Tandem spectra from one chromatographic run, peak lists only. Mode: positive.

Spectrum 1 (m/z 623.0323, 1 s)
331.9511(12.0)
393.9709(23.4)
413.9721(14.3)
455.9853(17.4)
475.9948(23.7)
477.9880(35.4)
540.0056(100.0)
541.0085(12.4)
558.0185(32.4)
623.0318(92.2)

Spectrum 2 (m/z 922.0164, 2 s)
250.9182(2.8)
552.4413(2.9)
678.0007(2.8)
691.2537(3.0)
789.9869(4.0)
922.0150(100.0)

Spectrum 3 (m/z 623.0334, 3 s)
393.9718(22.4)
413.9752(14.4)
415.9697(13.7)
455.9868(21.6)
475.9917(24.4)
477.9893(39.9)
540.0058(100.0)
541.0096(13.8)
558.0176(38.9)
623.0312(93.5)

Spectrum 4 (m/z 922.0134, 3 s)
301.1208(3.8)
764.0394(3.6)
789.9854(3.7)
922.0222(100.0)

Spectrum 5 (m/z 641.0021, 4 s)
601.8774(50.8)
601.9514(49.2)
602.0144(100.0)
631.0161(42.6)

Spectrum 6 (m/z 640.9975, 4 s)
333.9063(15.0)
602.0206(100.0)
603.0259(14.3)

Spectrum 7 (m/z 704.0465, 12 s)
574.8521(7.8)
602.0024(13.8)
635.4590(5.9)
643.8929(7.4)
643.9490(6.2)
644.0132(100.0)
645.0172(16.9)
645.7437(5.5)

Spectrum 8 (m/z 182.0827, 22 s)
95.0523(39.7)
104.1117(13.4)
107.0497(13.6)
118.0675(8.8)
119.0504(82.3)
120.0512(7.8)
123.0460(68.3)
136.0772(100.0)
137.0802(10.4)
147.0441(9.9)

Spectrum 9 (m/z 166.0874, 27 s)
95.0541(3.8)
103.0568(71.1)
104.0629(10.2)
118.0637(3.7)
119.0764(5.3)
120.0826(100.0)
121.0568(3.7)
121.0862(5.4)
149.0621(3.0)
153.0412(2.9)

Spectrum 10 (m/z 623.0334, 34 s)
393.9701(20.9)
413.9753(13.7)
415.9700(12.2)
455.9835(21.5)
475.9911(21.1)
477.9901(37.7)
540.0060(100.0)
541.0074(12.8)
558.0180(33.7)
623.0346(94.8)

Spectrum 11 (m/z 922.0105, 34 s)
191.0930(4.5)
205.0634(5.8)
293.1685(4.1)
298.1066(4.7)
311.1356(4.2)
789.9896(4.2)
837.8923(4.0)
922.0105(100.0)

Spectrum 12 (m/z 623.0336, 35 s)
331.9513(12.7)
393.9671(25.5)
413.9775(14.5)
415.9738(15.9)
455.9907(20.2)
475.9967(25.7)
477.9914(36.6)
540.0046(100.0)
558.0187(31.4)
623.0301(79.1)

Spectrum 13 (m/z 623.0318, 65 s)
331.9526(12.3)
393.9695(23.4)
413.9753(15.6)
415.9729(17.6)
455.9881(19.0)
475.9926(24.1)
477.9875(41.0)
540.0052(100.0)
558.0158(34.3)
623.0320(87.7)

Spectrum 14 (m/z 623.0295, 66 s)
331.9563(14.9)
393.9698(28.6)
413.9777(13.8)
415.9736(15.4)
455.9856(24.9)
475.9943(23.5)
477.9889(40.2)
540.0071(100.0)
558.0178(36.4)
623.0316(95.7)

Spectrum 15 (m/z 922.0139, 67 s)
159.0393(3.8)
519.0645(2.9)
519.1550(3.2)
789.9818(4.7)
790.9998(4.2)
922.0172(100.0)

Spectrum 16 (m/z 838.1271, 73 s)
144.0815(15.9)
171.0869(3.2)
217.0976(32.5)
218.0970(8.1)
219.1000(3.8)
558.0211(3.2)
621.8759(3.7)
622.0317(100.0)
622.9198(3.7)
623.0422(12.4)

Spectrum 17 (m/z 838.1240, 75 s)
144.0841(20.3)
145.0792(3.3)
217.0928(20.7)
218.0828(3.9)
540.0065(2.7)
621.8370(2.6)
621.8985(4.5)
622.0300(100.0)
623.0401(14.8)
624.0420(3.3)

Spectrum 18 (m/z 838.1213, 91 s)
144.0829(32.5)
217.0984(23.6)
218.0936(10.9)
539.9960(3.4)
621.8547(2.4)
622.0306(100.0)
622.9474(3.7)
623.0349(12.1)
643.9896(2.4)

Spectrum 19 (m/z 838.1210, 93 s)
144.0818(28.0)
217.0966(27.8)
218.1001(6.2)
540.0215(2.9)
621.8942(4.0)
622.0288(100.0)
623.0301(14.5)
624.0364(2.8)
644.0145(2.8)

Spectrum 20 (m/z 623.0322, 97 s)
393.9687(20.3)
413.9767(14.7)
415.9727(13.8)
455.9839(18.2)
475.9944(22.1)
477.9882(47.2)
540.0064(100.0)
541.0052(12.8)
558.0164(38.2)
623.0322(85.4)

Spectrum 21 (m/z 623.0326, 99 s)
331.9555(12.7)
393.9709(25.3)
413.9757(15.9)
415.9706(14.0)
455.9856(20.6)
475.9923(21.6)
477.9887(39.8)
540.0051(100.0)
558.0180(33.4)
623.0308(74.6)

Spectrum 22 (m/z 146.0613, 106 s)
101.0200(3.4)
102.0500(21.2)
128.0499(16.9)
129.0600(100.0)
130.0644(7.1)
143.0659(3.7)
144.0802(3.6)

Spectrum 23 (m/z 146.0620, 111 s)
102.0418(6.7)
102.0532(7.2)
128.0389(6.3)
129.0186(6.3)
129.0590(100.0)
130.0597(15.7)
146.0626(15.5)

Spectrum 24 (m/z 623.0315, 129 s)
331.9529(15.0)
393.9689(25.1)
413.9793(18.3)
415.9745(13.5)
455.9874(21.1)
475.9918(23.2)
477.9881(38.2)
540.0050(100.0)
558.0168(29.7)
623.0321(91.0)

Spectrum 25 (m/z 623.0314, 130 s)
331.9549(15.0)
393.9697(25.7)
413.9743(16.9)
415.9722(16.0)
455.9859(21.0)
475.9944(24.3)
477.9882(36.0)
540.0053(100.0)
558.0153(32.5)
623.0314(91.2)

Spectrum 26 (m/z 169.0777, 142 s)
115.0387(2.7)
115.0600(8.9)
116.0585(2.5)
121.0341(1.8)
129.0397(1.9)
142.0648(4.6)
169.0775(100.0)

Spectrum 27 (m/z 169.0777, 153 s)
115.0573(15.3)
116.0593(1.7)
128.0451(0.7)
134.0716(0.6)
141.0591(0.8)
142.0677(4.7)
167.0666(0.8)
169.0772(100.0)

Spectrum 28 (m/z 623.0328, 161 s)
393.9701(22.9)
413.9730(13.5)
415.9713(13.5)
455.9839(20.3)
475.9896(25.8)
477.9875(37.2)
540.0048(100.0)
541.0057(16.1)
558.0182(33.4)
623.0314(91.5)

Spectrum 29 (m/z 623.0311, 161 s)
331.9539(13.7)
393.9713(25.1)
413.9769(13.9)
415.9667(12.9)
455.9865(26.2)
475.9918(24.2)
477.9893(45.9)
540.0064(100.0)
558.0178(37.8)
623.0327(86.9)

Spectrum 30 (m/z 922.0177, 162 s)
146.0743(2.7)
280.0981(2.6)
301.0726(100.0)
302.0415(3.8)
302.0745(8.9)
303.0753(5.8)
539.0854(2.7)
789.9957(3.0)
922.0161(73.1)

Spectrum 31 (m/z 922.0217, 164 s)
138.0612(4.0)
260.0938(4.1)
301.0716(61.5)
302.0766(20.9)
319.9583(3.8)
659.6427(4.1)
690.1570(3.7)
789.9034(3.9)
789.9581(4.7)
922.0176(100.0)

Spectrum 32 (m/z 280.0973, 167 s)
108.0468(42.6)
109.0516(11.5)
124.0883(42.3)
151.0789(17.7)
156.0115(46.8)
167.0804(82.9)
186.0335(12.8)
204.0432(100.0)
213.1144(12.2)
234.1431(12.5)

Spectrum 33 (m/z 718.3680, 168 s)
195.1156(22.0)
213.1248(47.9)
216.1243(14.0)
234.1314(12.9)
245.1248(6.1)
310.1755(100.0)
311.1773(18.0)
355.1600(8.4)
363.1677(4.9)
373.1608(6.0)

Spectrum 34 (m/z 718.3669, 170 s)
116.0769(6.4)
195.1167(10.6)
213.1222(51.5)
216.1223(7.6)
310.1763(100.0)
311.1734(16.1)
312.1785(7.0)
337.1594(5.4)
345.1808(6.4)
355.1584(5.5)

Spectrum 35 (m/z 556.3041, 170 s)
116.0730(7.9)
120.0816(7.0)
126.0590(13.1)
195.1153(18.0)
213.1241(100.0)
214.1270(9.8)
219.1449(10.9)
247.1341(13.1)
310.1761(79.9)
311.1795(13.4)

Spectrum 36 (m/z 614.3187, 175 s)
120.0841(9.5)
130.0886(21.4)
131.0930(7.0)
195.1156(21.5)
213.1242(100.0)
214.1298(12.0)
277.1549(27.5)
305.1442(13.0)
310.1743(98.4)
311.1801(29.7)

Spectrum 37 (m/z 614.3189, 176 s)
116.0730(4.7)
130.0876(28.7)
195.1182(12.5)
196.1187(5.3)
213.1243(100.0)
214.1230(8.7)
277.1506(22.2)
305.1536(9.2)
310.1742(71.3)
311.1763(12.2)

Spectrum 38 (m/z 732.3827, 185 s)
195.1144(16.2)
213.1237(37.3)
214.1293(6.0)
230.1399(11.9)
248.1528(6.2)
310.1782(100.0)
311.1780(19.6)
351.1659(5.4)
359.1974(6.8)
387.1833(6.3)

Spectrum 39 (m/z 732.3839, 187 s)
195.1164(12.6)
213.0890(7.3)
213.1238(43.2)
214.1268(4.8)
310.1732(100.0)
311.1828(20.8)
341.1487(4.5)
359.1956(4.5)
369.1753(5.1)
387.1882(5.2)

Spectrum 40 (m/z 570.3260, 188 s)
120.0817(4.3)
126.0573(6.3)
195.1145(17.6)
213.1237(100.0)
214.1272(11.5)
233.1647(10.1)
261.1573(6.8)
310.1750(78.2)
311.1764(11.6)
312.1813(4.2)

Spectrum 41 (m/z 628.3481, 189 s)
120.0860(7.5)
144.1029(33.2)
195.1146(31.2)
213.1238(100.0)
214.1268(9.1)
291.1638(8.3)
310.1028(6.4)
310.1752(89.9)
311.1756(23.0)
319.1644(6.7)

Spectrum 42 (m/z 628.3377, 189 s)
116.0683(4.7)
126.0560(15.5)
144.1040(29.3)
195.1145(16.6)
213.1248(75.9)
214.1288(10.1)
291.1713(9.2)
310.1761(100.0)
311.1735(21.5)
319.1603(11.9)

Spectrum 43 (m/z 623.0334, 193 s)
331.9534(13.0)
393.9695(28.5)
413.9781(17.3)
415.9739(15.1)
455.9858(20.5)
475.9920(26.3)
477.9899(39.0)
540.0057(99.5)
558.0196(32.4)
623.0328(100.0)

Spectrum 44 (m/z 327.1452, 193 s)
130.0602(14.9)
144.0811(34.1)
154.0663(25.2)
171.0914(100.0)
182.0616(40.6)
213.0690(12.7)
228.0992(10.9)
282.1173(37.8)
292.1061(13.0)
310.1227(17.2)

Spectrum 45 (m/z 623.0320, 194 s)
393.9689(24.7)
413.9764(14.9)
415.9738(17.5)
455.9897(26.9)
475.9923(28.6)
477.9880(44.1)
540.0061(100.0)
541.0101(14.5)
558.0165(34.4)
623.0324(92.1)

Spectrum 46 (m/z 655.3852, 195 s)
171.1449(12.0)
195.1130(24.5)
199.1406(18.9)
213.1244(100.0)
214.1225(11.1)
217.1293(21.0)
245.1281(13.7)
310.1727(97.5)
311.1674(15.1)
457.2560(14.5)

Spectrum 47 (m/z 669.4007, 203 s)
120.0835(8.0)
185.1693(12.4)
195.1128(25.2)
213.1246(69.1)
213.1683(6.4)
214.1264(9.2)
298.0736(6.6)
310.1772(100.0)
311.1696(12.3)
457.2461(9.1)

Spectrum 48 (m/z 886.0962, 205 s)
213.1288(11.8)
243.0857(6.7)
265.0290(10.9)
265.0666(100.0)
266.0624(17.6)
283.0725(12.6)
382.1575(7.4)
574.1311(7.0)
644.0080(38.9)
645.0248(7.6)

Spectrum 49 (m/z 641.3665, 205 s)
120.0783(10.1)
126.0541(14.6)
185.1189(9.0)
195.1200(13.1)
213.1266(76.9)
214.1042(7.1)
214.1304(7.7)
243.1500(7.4)
310.1743(100.0)
311.1766(14.7)

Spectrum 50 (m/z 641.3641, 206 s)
120.0847(17.7)
167.1216(9.9)
185.1329(9.8)
195.1156(27.0)
213.0944(21.2)
213.1230(62.5)
214.1192(10.7)
310.1752(100.0)
311.1775(20.0)
602.0258(12.2)

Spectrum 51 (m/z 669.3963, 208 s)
126.0581(6.4)
195.1126(10.1)
213.1226(80.6)
213.1617(14.8)
214.1276(8.0)
217.1336(9.7)
310.1710(100.0)
311.1798(19.8)
457.2411(7.4)
622.0320(7.5)

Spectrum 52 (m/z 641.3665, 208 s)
126.0538(9.1)
157.1379(12.3)
185.1362(9.0)
213.1240(100.0)
214.1246(8.1)
291.0843(8.8)
310.1761(60.6)
311.1752(25.1)
314.1877(7.8)
602.0219(7.6)

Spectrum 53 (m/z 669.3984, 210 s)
120.0807(7.2)
126.0522(9.1)
185.1657(7.5)
195.1148(12.5)
213.1232(89.9)
213.1587(10.7)
217.1345(8.2)
310.1750(100.0)
311.1786(16.3)
457.2507(6.3)

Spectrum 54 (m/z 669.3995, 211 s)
120.0823(10.8)
195.1092(19.5)
213.1256(91.5)
214.1258(12.7)
217.1388(23.2)
310.1772(100.0)
311.1402(10.5)
311.1783(24.8)
457.2372(8.5)
622.0038(10.6)

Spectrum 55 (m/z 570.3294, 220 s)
126.0563(7.9)
195.1105(9.8)
213.0766(10.2)
213.1232(100.0)
214.1260(8.6)
233.1618(8.6)
241.1370(6.5)
245.1357(7.0)
310.1808(44.7)
311.1679(16.1)

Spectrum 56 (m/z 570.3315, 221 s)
116.0727(15.4)
120.0564(8.0)
195.1160(14.1)
213.1241(100.0)
214.1276(12.3)
233.1692(23.5)
261.1570(7.7)
310.1761(69.3)
311.1802(9.6)
338.1135(8.1)

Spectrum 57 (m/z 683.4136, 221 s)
120.0852(17.3)
195.1102(9.0)
213.1210(64.7)
214.1326(15.9)
227.1794(15.3)
310.1202(10.9)
310.1752(100.0)
311.1829(9.4)
352.1304(10.2)
622.0271(63.2)

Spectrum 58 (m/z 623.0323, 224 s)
331.9527(12.0)
393.9681(25.9)
413.9755(14.7)
415.9694(14.6)
455.9868(22.5)
475.9925(21.4)
477.9868(40.4)
540.0056(100.0)
558.0153(34.8)
623.0310(82.7)

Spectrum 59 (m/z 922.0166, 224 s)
193.1280(3.5)
196.0803(4.2)
477.1280(3.4)
560.1867(3.7)
592.1028(4.1)
684.2626(3.7)
922.0181(100.0)

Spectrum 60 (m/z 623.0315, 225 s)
393.9702(23.7)
413.9762(13.4)
415.9725(16.6)
455.9851(18.2)
475.9922(22.5)
477.9877(39.1)
540.0049(100.0)
541.0118(15.6)
558.0150(30.6)
623.0312(88.7)

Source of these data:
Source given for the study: animalia
Acquired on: maXis
Preparation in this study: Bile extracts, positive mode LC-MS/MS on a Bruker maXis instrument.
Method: positive mode LC-MS/MS, maXis
Material: bile
Project: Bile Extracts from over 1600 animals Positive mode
